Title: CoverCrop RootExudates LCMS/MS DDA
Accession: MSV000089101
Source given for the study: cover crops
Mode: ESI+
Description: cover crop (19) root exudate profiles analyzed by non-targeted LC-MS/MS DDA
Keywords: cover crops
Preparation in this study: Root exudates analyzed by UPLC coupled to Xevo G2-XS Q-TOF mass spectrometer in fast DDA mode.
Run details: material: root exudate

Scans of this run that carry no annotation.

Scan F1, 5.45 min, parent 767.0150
767.0204 100
636.8157 8
733.6471 5
741.2274 5
709.9978 4
753.5604 4
691.4073 3
736.8296 3
667.4633 3
710.0179 3

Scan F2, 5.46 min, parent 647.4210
647.4299 100
521.2279 25
625.8477 18
575.3937 8
511.9583 7
519.3069 7
531.8659 6
346.2226 6
525.8077 6
261.9888 5

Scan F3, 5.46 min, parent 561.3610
546.9976 100
114.0918 66
519.8779 50
257.0769 34
290.7416 31
273.0676 30
431.8244 30
504.8495 30
309.2003 26
414.1616 25

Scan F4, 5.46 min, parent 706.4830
706.4849 100
698.0059 38
317.0819 32
697.4848 31
177.1189 28
634.4366 23
634.9647 22
309.1863 19
578.4215 18
465.1921 18

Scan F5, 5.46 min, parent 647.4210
647.4224 100
279.1051 13
516.2920 13
606.1741 11
564.0311 11
319.0929 11
588.3574 11
472.7922 9
497.7788 9
99.0468 8

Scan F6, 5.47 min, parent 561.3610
423.1104 100
458.7578 100
469.6741 100
479.2180 100
400.1988 97
504.8598 92
369.1209 78
530.7852 78
553.3910 75
529.8687 72

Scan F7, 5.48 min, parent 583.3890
583.3943 100
442.9411 21
340.7551 17
454.8458 15
361.1632 14
228.1777 12
451.2401 11
286.1093 10
294.9978 10
228.1618 9

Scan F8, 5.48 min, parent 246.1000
124.0903 100
230.1007 78
113.0310 68
165.1496 65
203.0971 65
129.0661 59
95.0859 55
161.0960 41
173.1115 41
124.0976 39

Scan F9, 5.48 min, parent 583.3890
583.3843 100
433.2455 29
277.1137 18
505.3753 18
471.3609 12
501.8831 12
476.6569 12
542.8818 11
326.2806 11
578.4163 10

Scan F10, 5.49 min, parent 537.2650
358.2718 100
367.0803 63
522.6496 60
402.1824 58
450.2334 51
520.3727 51
277.1124 49
473.1870 48
491.8071 48
509.2583 48

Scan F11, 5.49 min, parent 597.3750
547.8748 100
325.2019 86
441.7856 64
356.1695 62
472.6539 62
538.3292 59
426.9641 49
137.0598 46
305.1628 46
583.0569 46

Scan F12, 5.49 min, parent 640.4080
427.3094 100
399.1517 94
455.1734 87
578.4450 79
611.1812 72
185.0966 70
417.1595 61
412.7826 60
624.4291 60
489.2628 55
